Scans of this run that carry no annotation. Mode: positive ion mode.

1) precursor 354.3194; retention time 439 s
masses: [97.047, 99.061, 113.075, 131.090, 139.080, 140.087, 147.081, 161.100, 181.067, 183.136, 187.161, 313.291, 319.297, 331.299, 332.303, 334.293, 350.307, 354.320]
heights: [6, 6, 6, 6, 8, 7, 6, 6, 6, 6, 8, 18, 6, 77, 31, 7, 13, 100]

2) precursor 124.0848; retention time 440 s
masses: [95.050, 124.086]
heights: [3, 100]

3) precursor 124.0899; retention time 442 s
masses: [108.061, 124.086]
heights: [4, 100]

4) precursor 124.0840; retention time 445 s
masses: [123.091, 124.036, 124.086]
heights: [7, 14, 100]

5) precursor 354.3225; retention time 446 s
masses: [75.023, 101.063, 117.075, 127.093, 131.089, 148.085, 155.087, 270.237, 313.293, 327.216, 329.286, 331.302, 332.306, 333.310, 336.306, 338.314, 349.312, 354.317]
heights: [3, 4, 7, 3, 6, 3, 3, 4, 17, 3, 3, 75, 35, 3, 3, 3, 10, 100]

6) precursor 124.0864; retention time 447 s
masses: [115.749, 124.086]
heights: [5, 100]

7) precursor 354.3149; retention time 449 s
masses: [89.041, 95.015, 96.010, 97.099, 117.073, 125.137, 147.084, 161.100, 181.111, 313.289, 314.292, 317.043, 331.301, 332.301, 338.288, 349.318, 351.325, 354.316]
heights: [7, 7, 4, 6, 6, 4, 9, 4, 4, 21, 8, 4, 92, 24, 4, 6, 4, 100]

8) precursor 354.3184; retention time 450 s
masses: [75.027, 96.021, 99.060, 103.035, 117.072, 127.090, 147.078, 155.182, 163.113, 181.191, 295.266, 313.288, 314.298, 331.301, 332.306, 333.307, 349.312, 354.318]
heights: [4, 3, 6, 3, 3, 3, 5, 3, 4, 4, 4, 13, 6, 100, 13, 10, 6, 91]

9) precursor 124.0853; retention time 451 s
masses: [107.062, 124.086]
heights: [4, 100]

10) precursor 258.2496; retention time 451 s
masses: [89.059, 97.068, 103.074, 109.099, 117.091, 118.091, 135.116, 139.108, 146.068, 149.123, 157.120, 177.162, 187.162, 205.181, 207.129, 219.212, 241.107, 258.246]
heights: [16, 20, 23, 24, 19, 15, 18, 19, 21, 16, 12, 14, 13, 14, 22, 13, 21, 100]

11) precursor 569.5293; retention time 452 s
masses: [95.086, 209.122, 221.130, 221.166, 235.208, 239.096, 239.237, 245.147, 261.131, 265.108, 299.202, 313.287, 318.242, 393.243, 551.505, 553.401, 567.373, 569.530]
heights: [8, 9, 8, 7, 6, 7, 8, 5, 6, 5, 6, 6, 6, 7, 7, 6, 16, 100]

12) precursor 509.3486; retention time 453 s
masses: [121.097, 133.092, 193.129, 197.072, 207.149, 249.107, 251.091, 293.194, 329.302, 349.118, 361.308, 402.090, 425.327, 451.364, 493.411, 494.416, 507.336, 509.342]
heights: [5, 6, 6, 9, 4, 7, 5, 6, 4, 6, 6, 4, 4, 6, 12, 12, 21, 100]

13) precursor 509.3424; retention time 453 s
masses: [177.111, 189.124, 193.130, 198.073, 215.179, 223.165, 225.104, 277.296, 283.174, 285.236, 293.141, 317.118, 407.232, 493.415, 506.349, 506.432, 507.354, 509.346]
heights: [2, 2, 2, 2, 2, 2, 2, 3, 3, 2, 2, 2, 2, 13, 3, 3, 5, 100]

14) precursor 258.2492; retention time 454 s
masses: [85.085, 89.057, 95.081, 97.070, 103.071, 109.102, 125.091, 168.083, 177.063, 219.213, 241.122, 258.248]
heights: [8, 3, 12, 14, 14, 13, 11, 11, 8, 8, 10, 100]

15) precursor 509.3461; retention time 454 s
masses: [89.058, 109.098, 179.099, 180.100, 209.168, 211.129, 214.165, 221.136, 282.268, 313.278, 315.294, 340.270, 468.974, 493.405, 507.239, 507.324, 507.397, 509.344]
heights: [6, 5, 5, 3, 3, 4, 5, 3, 6, 3, 3, 2, 3, 6, 3, 13, 4, 100]

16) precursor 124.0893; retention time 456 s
masses: [123.054, 123.089, 124.034, 124.087]
heights: [5, 6, 11, 100]

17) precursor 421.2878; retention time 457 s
masses: [133.845, 171.132, 193.085, 217.130, 251.187, 364.149, 403.321, 405.360, 421.294]
heights: [3, 6, 11, 5, 5, 11, 6, 19, 100]

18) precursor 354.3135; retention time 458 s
masses: [97.046, 111.062, 113.080, 115.064, 123.112, 127.090, 147.082, 149.100, 231.220, 249.223, 267.246, 273.262, 313.294, 314.298, 331.300, 332.298, 349.302, 354.316]
heights: [7, 8, 16, 7, 8, 9, 6, 7, 9, 9, 9, 13, 8, 11, 98, 23, 8, 100]

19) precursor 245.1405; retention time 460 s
masses: [135.076, 172.991, 189.115, 206.139, 245.139]
heights: [15, 4, 23, 13, 100]

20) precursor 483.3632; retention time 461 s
masses: [107.083, 125.085, 143.106, 171.101, 188.144, 189.163, 227.129, 239.233, 307.127, 307.232, 380.401, 423.288, 440.341, 449.397, 450.323, 467.390, 480.399, 481.361]
heights: [32, 24, 66, 47, 23, 23, 48, 37, 43, 22, 24, 32, 20, 27, 23, 23, 21, 100]

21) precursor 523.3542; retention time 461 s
masses: [147.102, 151.073, 159.121, 207.102, 209.083, 211.094, 211.110, 267.121, 268.130, 271.264, 329.303, 421.298, 504.347, 507.416, 517.896, 521.346, 521.411, 523.359]
heights: [2, 2, 1, 2, 2, 3, 2, 3, 1, 2, 2, 2, 1, 3, 2, 19, 3, 100]

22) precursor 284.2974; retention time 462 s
masses: [83.093, 88.076, 125.130, 160.084, 167.147, 284.293]
heights: [13, 9, 11, 12, 12, 100]

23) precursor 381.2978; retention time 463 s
masses: [99.086, 109.095, 191.094, 242.065, 256.124, 279.186, 334.300, 379.213, 381.301]
heights: [12, 13, 8, 9, 4, 5, 8, 5, 100]

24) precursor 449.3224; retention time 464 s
masses: [173.137, 179.140, 279.177, 288.260, 300.805, 305.214, 308.273, 347.286, 382.305, 389.332, 431.338, 433.353, 447.311, 447.355, 449.329]
heights: [8, 6, 2, 10, 6, 9, 10, 6, 5, 6, 7, 4, 8, 4, 100]

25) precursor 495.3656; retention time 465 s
masses: [93.075, 108.058, 113.064, 133.083, 135.004, 169.056, 223.100, 245.161, 252.058, 282.236, 309.191, 381.282, 387.336, 457.363, 467.848, 493.328, 493.378, 495.370]
heights: [3, 3, 4, 3, 4, 3, 3, 3, 3, 3, 3, 9, 2, 2, 3, 5, 5, 100]

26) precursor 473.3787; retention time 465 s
masses: [97.099, 111.114, 113.134, 123.044, 131.072, 137.134, 152.156, 209.114, 217.144, 257.239, 297.190, 313.271, 314.270, 439.358, 453.292, 455.376, 456.374, 457.373]
heights: [18, 17, 14, 12, 18, 17, 13, 13, 48, 12, 15, 67, 35, 13, 12, 100, 69, 32]

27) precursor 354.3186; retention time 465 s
masses: [88.072, 97.098, 99.063, 101.039, 131.089, 147.080, 167.186, 273.219, 277.132, 293.264, 311.274, 313.288, 331.304, 331.388, 332.309, 333.298, 349.311, 354.318]
heights: [5, 3, 7, 3, 9, 10, 8, 3, 3, 3, 3, 7, 69, 4, 13, 4, 6, 100]

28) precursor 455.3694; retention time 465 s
masses: [145.969, 231.208, 239.239, 413.280, 416.348, 438.341, 440.385, 453.371, 455.374]
heights: [5, 14, 14, 5, 18, 9, 7, 20, 100]

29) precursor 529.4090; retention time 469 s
masses: [97.063, 100.077, 148.124, 151.109, 175.150, 187.145, 201.159, 214.119, 223.080, 227.124, 236.173, 303.231, 407.322, 449.333, 450.348, 467.343, 468.356, 529.405]
heights: [4, 4, 5, 6, 8, 16, 5, 6, 5, 5, 5, 5, 5, 13, 6, 13, 9, 100]

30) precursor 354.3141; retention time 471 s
masses: [95.013, 97.050, 98.105, 99.063, 117.072, 131.087, 147.088, 153.094, 171.143, 257.222, 313.289, 329.271, 331.299, 332.306, 333.304, 349.321, 350.314, 354.315]
heights: [6, 5, 5, 10, 6, 13, 5, 4, 7, 4, 28, 4, 100, 24, 13, 14, 6, 93]

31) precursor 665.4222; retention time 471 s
masses: [171.012, 195.061, 221.135, 227.125, 237.072, 239.086, 269.137, 280.155, 369.189, 372.211, 409.207, 421.348, 423.358, 505.345, 643.584, 663.411, 663.461, 665.420]
heights: [5, 6, 5, 5, 5, 5, 5, 5, 5, 5, 10, 5, 5, 5, 7, 8, 8, 100]

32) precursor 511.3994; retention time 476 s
masses: [150.133, 173.146, 187.144, 189.166, 191.177, 201.165, 203.179, 215.176, 216.193, 217.199, 227.170, 229.155, 231.210, 249.187, 261.179, 263.198, 451.354, 511.394]
heights: [7, 7, 15, 12, 9, 15, 29, 8, 8, 6, 7, 7, 6, 7, 14, 7, 15, 100]

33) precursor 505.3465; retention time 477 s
masses: [177.115, 327.277, 445.314, 471.336, 481.258, 486.344, 487.263, 489.412, 490.407, 491.372, 503.395, 505.350]
heights: [4, 6, 3, 1, 3, 3, 5, 12, 6, 2, 3, 100]

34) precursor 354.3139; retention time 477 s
masses: [79.023, 95.018, 117.080, 147.083, 159.126, 167.143, 195.206, 225.255, 231.976, 243.204, 251.204, 254.140, 313.292, 314.300, 331.302, 332.307, 349.315, 354.319]
heights: [4, 6, 8, 6, 6, 4, 3, 5, 4, 3, 6, 5, 22, 4, 94, 33, 12, 100]

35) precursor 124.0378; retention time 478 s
masses: [82.068, 124.040]
heights: [100, 92]

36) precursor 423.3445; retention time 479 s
masses: [109.109, 139.111, 146.980, 164.112, 187.092, 197.135, 239.153, 257.181, 293.135, 323.224, 335.220, 341.990, 363.324, 405.324, 407.352, 421.327, 423.342]
heights: [5, 5, 6, 6, 5, 4, 5, 7, 3, 4, 3, 5, 3, 2, 3, 2, 100]

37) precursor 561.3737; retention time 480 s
masses: [113.094, 219.096, 249.110, 265.114, 305.139, 313.266, 345.160, 393.264, 447.285, 469.397, 495.397, 501.338, 558.462, 559.385, 559.508, 561.373]
heights: [7, 2, 15, 2, 10, 8, 3, 4, 6, 4, 4, 3, 5, 13, 5, 100]

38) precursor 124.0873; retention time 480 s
masses: [123.086, 124.037, 124.088, 124.296, 124.434]
heights: [3, 12, 100, 1, 1]

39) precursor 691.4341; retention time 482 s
masses: [101.066, 173.118, 176.127, 209.076, 227.129, 229.151, 233.012, 317.149, 327.290, 353.228, 503.327, 505.348, 549.382, 673.466, 687.968, 689.436, 689.516, 691.437]
heights: [3, 3, 2, 10, 3, 2, 2, 3, 2, 3, 6, 8, 3, 3, 3, 9, 3, 100]

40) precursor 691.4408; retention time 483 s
masses: [139.072, 175.136, 209.079, 233.069, 257.223, 339.206, 397.228, 415.234, 435.200, 436.204, 437.194, 483.359, 503.336, 504.340, 505.359, 689.458, 689.501, 691.440]
heights: [2, 2, 13, 2, 2, 2, 2, 3, 6, 2, 2, 2, 3, 3, 2, 4, 3, 100]

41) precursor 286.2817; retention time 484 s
masses: [85.099, 86.104, 89.053, 95.089, 101.060, 101.099, 103.076, 125.096, 137.132, 149.132, 173.155, 201.190, 209.197, 229.216, 233.218, 252.270, 268.265, 286.280]
heights: [62, 100, 61, 56, 92, 60, 69, 60, 56, 39, 59, 75, 65, 73, 48, 42, 54, 66]

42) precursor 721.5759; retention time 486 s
masses: [145.121, 265.107, 265.144, 267.125, 267.167, 284.221, 285.290, 289.241, 341.030, 341.110, 379.253, 451.322, 465.242, 505.397, 531.360, 718.472, 719.463, 719.530]
heights: [100, 18, 14, 26, 19, 23, 18, 41, 18, 14, 16, 15, 21, 15, 32, 18, 53, 28]

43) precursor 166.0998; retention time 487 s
masses: [103.074, 124.086, 125.073, 148.092, 149.089, 166.097]
heights: [7, 27, 6, 6, 4, 100]

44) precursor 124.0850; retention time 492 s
masses: [121.964, 124.087]
heights: [1, 100]

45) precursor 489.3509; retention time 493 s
masses: [99.120, 147.079, 195.122, 208.988, 233.116, 234.113, 235.172, 235.869, 283.170, 295.184, 305.135, 305.207, 341.805, 486.667, 487.323, 489.350]
heights: [6, 7, 7, 2, 71, 5, 6, 4, 6, 9, 7, 12, 8, 6, 15, 100]

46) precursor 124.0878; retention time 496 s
masses: [107.062, 124.087]
heights: [1, 100]

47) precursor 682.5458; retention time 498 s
masses: [159.112, 185.139, 215.124, 216.168, 227.198, 228.194, 249.070, 251.141, 254.030, 267.159, 377.236, 400.153, 605.399, 668.538, 679.438, 679.491, 680.483, 682.545]
heights: [5, 7, 4, 6, 100, 14, 5, 5, 5, 6, 5, 5, 5, 5, 9, 7, 11, 77]

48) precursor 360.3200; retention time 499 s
masses: [171.140, 184.881, 190.898, 294.279, 309.891, 321.041, 330.026, 341.312, 357.232, 360.319]
heights: [5, 11, 15, 6, 8, 11, 7, 12, 7, 100]

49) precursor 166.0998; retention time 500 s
masses: [121.088, 124.085, 125.085, 147.077, 148.083, 149.067, 166.097]
heights: [4, 14, 9, 5, 5, 6, 100]

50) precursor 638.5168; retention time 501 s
masses: [89.060, 97.098, 165.092, 172.801, 223.054, 227.199, 228.201, 233.169, 245.220, 310.215, 371.240, 413.267, 585.468, 621.480, 623.449, 635.431, 635.463, 638.521]
heights: [5, 4, 6, 5, 4, 100, 21, 4, 5, 5, 5, 5, 4, 4, 6, 10, 5, 85]

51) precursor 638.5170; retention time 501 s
masses: [81.029, 115.064, 117.093, 133.083, 177.105, 227.200, 228.205, 235.149, 291.212, 329.205, 404.308, 407.364, 439.365, 621.429, 621.508, 635.473, 636.449, 638.519]
heights: [5, 4, 4, 6, 4, 100, 15, 5, 9, 4, 5, 4, 4, 5, 4, 4, 10, 64]

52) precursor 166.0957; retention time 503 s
masses: [122.070, 124.084, 125.065, 125.085, 166.098]
heights: [2, 15, 1, 4, 100]

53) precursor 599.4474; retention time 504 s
masses: [101.066, 120.104, 159.115, 166.095, 168.039, 171.067, 171.139, 203.168, 225.172, 225.231, 227.148, 231.189, 410.350, 423.369, 430.983, 596.502, 597.218, 599.448]
heights: [1, 2, 1, 1, 2, 1, 1, 2, 1, 1, 2, 2, 1, 1, 1, 3, 2, 100]

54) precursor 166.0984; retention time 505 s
masses: [108.040, 124.088, 125.072, 166.097]
heights: [5, 23, 6, 100]

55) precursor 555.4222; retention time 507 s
masses: [101.058, 161.130, 183.100, 223.062, 228.209, 247.163, 281.250, 295.136, 401.171, 449.358, 487.491, 515.163, 516.972, 536.510, 552.506, 552.629, 553.318, 555.424]
heights: [1, 2, 2, 2, 2, 1, 1, 2, 2, 2, 2, 1, 1, 1, 3, 7, 2, 100]

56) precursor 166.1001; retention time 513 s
masses: [124.046, 124.085, 125.070, 125.089, 126.072, 166.097]
heights: [3, 39, 12, 11, 5, 100]

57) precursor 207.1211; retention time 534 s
masses: [124.084, 125.077, 139.118, 148.076, 165.109, 166.098, 178.148, 189.100, 207.124]
heights: [5, 7, 5, 5, 33, 32, 3, 6, 100]

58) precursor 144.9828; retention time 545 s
masses: [85.037, 103.951, 104.045, 104.066, 121.965, 131.960, 144.981]
heights: [13, 10, 50, 14, 83, 8, 100]

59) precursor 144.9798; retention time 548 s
masses: [104.042, 121.967, 129.028, 131.956, 144.983]
heights: [33, 100, 9, 9, 66]

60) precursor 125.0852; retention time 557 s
masses: [83.060, 125.087]
heights: [4, 100]

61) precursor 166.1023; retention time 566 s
masses: [124.086, 124.124, 125.070, 148.083]
heights: [100, 5, 34, 14]

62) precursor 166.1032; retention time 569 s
masses: [84.056, 107.062, 123.091, 124.086, 148.087]
heights: [20, 18, 20, 100, 30]

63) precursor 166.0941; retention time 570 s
masses: [124.085, 125.093, 166.097]
heights: [19, 5, 100]

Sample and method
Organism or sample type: Homo sapiens
Instrument: maXis
Preparation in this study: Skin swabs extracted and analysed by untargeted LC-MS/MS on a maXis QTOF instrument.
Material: skin swab
Clinical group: psoriasis
Study: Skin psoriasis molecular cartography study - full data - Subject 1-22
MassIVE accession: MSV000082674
